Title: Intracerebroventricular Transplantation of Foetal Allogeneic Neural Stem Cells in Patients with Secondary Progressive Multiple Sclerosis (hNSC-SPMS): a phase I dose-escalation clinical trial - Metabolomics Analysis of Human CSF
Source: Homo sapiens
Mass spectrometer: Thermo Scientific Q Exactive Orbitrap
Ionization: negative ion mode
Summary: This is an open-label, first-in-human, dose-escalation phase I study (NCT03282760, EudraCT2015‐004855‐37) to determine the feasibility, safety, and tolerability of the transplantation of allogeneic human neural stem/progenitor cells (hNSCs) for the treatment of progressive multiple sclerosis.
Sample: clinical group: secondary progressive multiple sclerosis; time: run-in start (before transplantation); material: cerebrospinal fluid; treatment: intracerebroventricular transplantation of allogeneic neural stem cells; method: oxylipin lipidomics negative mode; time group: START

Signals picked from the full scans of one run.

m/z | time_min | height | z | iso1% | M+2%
465.056 | 5.77 | 1.1e5 | 1 | 35 | 31
350.970 | 5.77 | 3.6e4 | - | - | -
520.835 | 5.77 | 2.4e4 | - | - | -
701.166 | 5.77 | 2.2e5 | 1 | 57 | -
423.009 | 5.77 | 1.5e5 | 1 | 32 | 23
347.011 | 5.77 | 1.2e5 | - | - | -
699.149 | 5.77 | 1.2e5 | 1 | 38 | -
681.151 | 5.77 | 6.3e4 | 1 | 67 | 40
389.059 | 5.77 | 5.0e4 | - | - | -
301.006 | 5.77 | 4.9e4 | - | - | -
274.972 | 5.77 | 4.2e4 | - | - | -
232.924 | 5.77 | 3.8e4 | - | - | -
393.017 | 5.77 | 3.5e4 | - | - | -
572.112 | 5.77 | 3.1e4 | - | - | -
156.980 | 5.77 | 2.3e4 | - | - | -
696.146 | 5.78 | 2.4e5 | 1 | 57 | 45
240.063 | 5.78 | 1.7e5 | - | - | -
643.105 | 5.78 | 1.4e5 | 1 | 39 | -
710.166 | 5.78 | 1.1e5 | 1 | 63 | 46
695.166 | 5.78 | 1.1e5 | - | - | -
137.026 | 5.78 | 6.9e4 | - | - | -
415.092 | 5.78 | 6.1e4 | - | - | -
680.154 | 5.78 | 5.6e4 | - | - | -
703.142 | 5.78 | 5.1e4 | 1 | 72 | -
573.109 | 5.78 | 4.6e4 | - | - | -
701.074 | 5.78 | 4.1e4 | - | - | -
477.343 | 5.78 | 4.0e4 | - | - | -
739.191 | 5.78 | 3.9e4 | - | - | -
150.988 | 5.78 | 3.9e4 | - | - | -
725.177 | 5.78 | 3.5e4 | - | - | -
343.053 | 5.78 | 3.0e4 | - | - | -
152.034 | 5.78 | 2.7e4 | - | - | -
464.096 | 5.78 | 2.5e4 | - | - | -
193.035 | 5.78 | 2.1e4 | - | - | -
231.089 | 5.78 | 2.0e4 | - | - | -
719.149 | 5.79 | 2.4e5 | 1 | 68 | 80
164.818 | 5.79 | 1.0e5 | - | - | -
210.066 | 5.79 | 8.6e4 | - | - | -
746.169 | 5.79 | 7.2e4 | 1 | 64 | -
211.046 | 5.79 | 6.7e4 | - | - | -
